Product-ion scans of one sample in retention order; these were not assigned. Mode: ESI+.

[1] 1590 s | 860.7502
184.010		1000
198.213		30
622.621		27
675.716		22
677.752		23
771.812		26
772.739		28
786.717		25
797.864		32
798.866		40
799.928		36
800.788		103
802.760		27
824.781		72
830.163		22
842.025		233
842.858		492
843.786		53

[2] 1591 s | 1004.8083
526.370		57
820.796		148
821.863		81
869.959		45
915.906		46
927.934		47
941.977		78
943.882		221
944.779		1000
945.748		318
951.342		56
958.960		50
968.023		104
968.940		197
969.878		79
985.869		835
986.916		952
987.861		180

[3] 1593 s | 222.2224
114.051		36
138.090		60
150.071		20
151.169		93
152.165		130
153.189		38
164.184		152
166.183		38
175.071		45
176.199		59
178.144		144
179.993		281
194.209		167
204.202		1000
205.131		187

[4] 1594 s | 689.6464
165.178		25
239.182		124
359.340		223
377.350		1000
377.969		36
415.364		33
433.385		341
461.438		34
615.579		63
627.721		25
629.588		85
630.691		26
631.616		27
643.588		44
653.807		82
670.722		128
671.668		419
672.683		60

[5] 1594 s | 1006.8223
742.765		95
919.002		40
945.224		40
946.226		144
947.001		139
948.003		80
949.874		33
961.219		42
962.202		39
963.117		62
965.152		68
969.985		49
970.961		136
971.973		49
979.157		58
988.004		706
989.004		1000
989.972		115

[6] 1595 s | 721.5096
184.093		211
605.210		63
633.630		85
647.587		75
658.662		74
659.661		106
660.896		216
661.532		728
662.718		68
663.603		58
665.595		160
675.814		74
684.966		74
685.650		174
686.599		102
702.699		924
703.659		1000
704.647		205

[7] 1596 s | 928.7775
504.467		153
646.591		80
664.654		90
690.651		107
770.795		69
810.643		54
839.906		92
854.964		71
868.427		143
869.941		84
870.828		89
882.088		136
892.157		188
893.111		156
894.135		106
909.900		697
910.872		1000
911.767		167

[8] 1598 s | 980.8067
744.769		67
891.730		54
893.025		46
906.360		50
918.933		62
919.979		99
920.888		184
921.989		65
922.909		54
936.043		44
937.011		57
939.145		65
944.097		111
945.201		82
952.043		46
961.885		773
962.956		1000
964.111		77

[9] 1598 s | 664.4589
239.181		77
333.362		31
351.354		43
551.617		85
552.360		180
607.584		335
608.445		1000
645.736		23
646.601		44

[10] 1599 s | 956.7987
718.711		63
772.774		68
825.855		64
856.865		59
868.084		102
868.998		87
894.130		70
895.907		85
896.942		140
897.812		62
910.196		84
910.957		82
920.001		135
920.955		159
921.895		99
937.936		1000
938.889		872
939.863		102

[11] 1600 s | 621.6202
141.038		331
155.083		412
169.047		378
183.163		343
197.128		312
211.198		325
225.172		446
239.118		469
253.206		313
281.308		733
297.276		554
309.203		451
347.319		452
365.347		653
381.400		402
561.335		172
603.497		1000
621.628		258

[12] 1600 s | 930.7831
665.638		44
816.783		45
855.978		37
858.177		39
867.927		66
869.055		98
869.968		141
870.897		118
882.868		40
884.014		48
885.875		51
886.775		49
887.948		59
893.986		105
894.810		87
911.876		1000
912.833		824
913.650		108

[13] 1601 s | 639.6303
163.093		150
196.178		87
251.110		158
305.180		126
311.283		223
483.548		112
537.464		153
547.886		124
551.382		105
579.398		264
581.627		162
582.255		126
583.119		94
603.626		168
611.442		104
620.945		274
621.667		1000
622.756		252

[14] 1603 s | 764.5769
522.529		61
554.297		46
616.293		46
623.384		179
647.059		55
662.516		54
663.630		88
701.767		60
704.072		54
704.748		144
722.866		49
728.003		75
728.940		85
729.935		97
744.682		63
745.924		478
746.712		1000
747.713		306

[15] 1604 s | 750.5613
184.165		63
521.559		68
609.602		75
661.710		96
662.731		66
663.505		107
675.695		62
676.790		69
687.696		118
689.676		154
690.559		190
692.610		90
713.823		90
714.718		173
715.668		223
731.680		685
732.715		1000
733.861		296

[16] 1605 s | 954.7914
700.753		51
718.633		43
824.147		37
867.104		41
892.097		50
892.987		40
893.993		93
894.863		143
895.993		70
896.890		87
908.095		40
909.063		65
911.002		49
917.990		48
918.970		74
935.978		674
936.898		1000
937.924		124

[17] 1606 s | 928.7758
664.605		47
787.260		64
787.943		189
828.888		44
841.087		54
854.920		56
866.043		47
867.071		62
868.004		86
868.863		126
882.959		49
884.021		43
892.028		90
892.943		218
893.871		60
909.914		769
910.880		1000
911.832		187

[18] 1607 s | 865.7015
95.086		20
96.076		18
109.102		25
121.101		15
123.117		19
135.117		23
149.133		14
161.133		12
163.149		14
177.164		15
197.082		511
198.085		205
199.087		36
216.183		11
237.112		13
833.676		15
834.676		24
865.701		1000

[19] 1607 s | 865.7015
196.997		1000
198.094		402
612.596		119
655.711		126
667.775		127
668.751		170
669.786		210
681.753		176
740.838		110
741.713		109
755.724		146
769.719		160
783.703		158
833.800		500
834.803		254
847.098		187
847.822		966
848.982		264

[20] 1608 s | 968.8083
704.658		66
879.995		70
880.988		57
890.838		48
906.093		63
907.127		46
908.052		114
908.954		114
909.993		122
911.075		77
922.019		55
923.051		56
931.981		70
932.969		177
949.072		60
950.011		799
950.962		1000
951.913		166

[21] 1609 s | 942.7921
842.881		37
853.742		54
854.950		66
867.880		45
868.906		51
881.261		72
881.861		122
882.856		241
883.877		52
884.956		62
896.024		62
896.968		56
905.908		89
906.894		148
908.867		45
923.879		793
924.935		1000
925.734		151

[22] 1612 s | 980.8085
891.930		53
892.985		65
917.856		42
918.952		60
919.997		82
920.908		137
921.982		88
923.022		54
934.015		52
935.058		64
936.196		45
937.001		55
943.946		83
944.856		98
945.760		60
961.948		814
962.968		1000
963.920		153

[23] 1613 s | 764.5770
508.532		282
526.411		122
623.668		156
634.435		46
701.819		48
703.961		77
704.641		145
705.675		95
706.716		43
711.354		38
718.055		42
728.836		128
729.668		125
730.529		34
745.794		396
746.708		1000
747.662		293
755.627		40

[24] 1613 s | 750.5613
184.096		52
632.738		57
649.922		56
661.395		75
663.484		177
673.655		51
675.080		46
687.714		99
689.596		107
690.684		131
691.712		53
692.577		68
706.025		55
714.636		182
715.655		100
731.597		401
732.625		1000
733.610		255

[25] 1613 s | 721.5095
184.030		130
591.549		54
605.525		90
633.624		52
647.636		60
659.633		64
660.735		178
661.528		604
663.671		65
664.608		59
665.439		135
675.611		62
684.718		64
685.715		154
686.759		58
702.631		544
703.670		1000
704.638		167

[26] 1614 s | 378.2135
98.997		90
113.105		57
115.055		63
123.108		66
141.045		46
216.097		43
290.174		50
294.224		54
316.357		42
318.147		163
320.233		86
332.351		113
334.337		51
336.391		84
342.364		76
343.318		44
360.234		1000
361.265		227

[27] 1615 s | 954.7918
865.711		51
866.899		71
879.884		36
892.086		39
892.978		44
893.955		143
894.909		172
895.883		85
896.847		46
908.002		49
908.974		70
912.962		39
917.931		80
918.947		98
935.303		88
935.951		704
936.931		1000
937.950		92

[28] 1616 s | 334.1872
97.127		90
101.100		90
109.150		119
111.123		68
112.994		109
123.094		83
138.107		62
169.049		77
171.093		158
178.150		75
180.167		64
204.037		95
274.107		186
276.174		91
299.206		90
306.250		84
316.193		1000
317.254		322

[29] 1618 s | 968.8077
826.876		79
827.928		194
838.255		45
905.993		53
907.922		107
908.928		161
910.031		42
911.095		76
922.933		65
923.912		40
927.115		46
931.980		63
933.019		84
933.975		61
940.115		42
949.940		717
950.951		1000
951.964		180

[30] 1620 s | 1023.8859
739.609		112
741.654		72
767.570		152
769.651		71
936.019		74
961.076		46
962.151		44
963.092		73
963.965		119
966.109		70
977.988		74
979.956		33
982.167		43
987.304		73
988.098		98
1004.990		561
1005.987		1000
1007.037		86

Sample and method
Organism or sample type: Homo sapiens
MS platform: LTQ Orbitrap Velos
Preparation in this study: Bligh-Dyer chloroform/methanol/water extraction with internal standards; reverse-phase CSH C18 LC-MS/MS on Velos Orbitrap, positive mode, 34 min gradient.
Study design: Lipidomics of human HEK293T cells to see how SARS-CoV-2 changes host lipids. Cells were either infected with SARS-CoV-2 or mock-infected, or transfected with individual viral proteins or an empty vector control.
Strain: HEK293T-ACE2
Time: 24 h
Material: cells
Treatment: mock infection
Title: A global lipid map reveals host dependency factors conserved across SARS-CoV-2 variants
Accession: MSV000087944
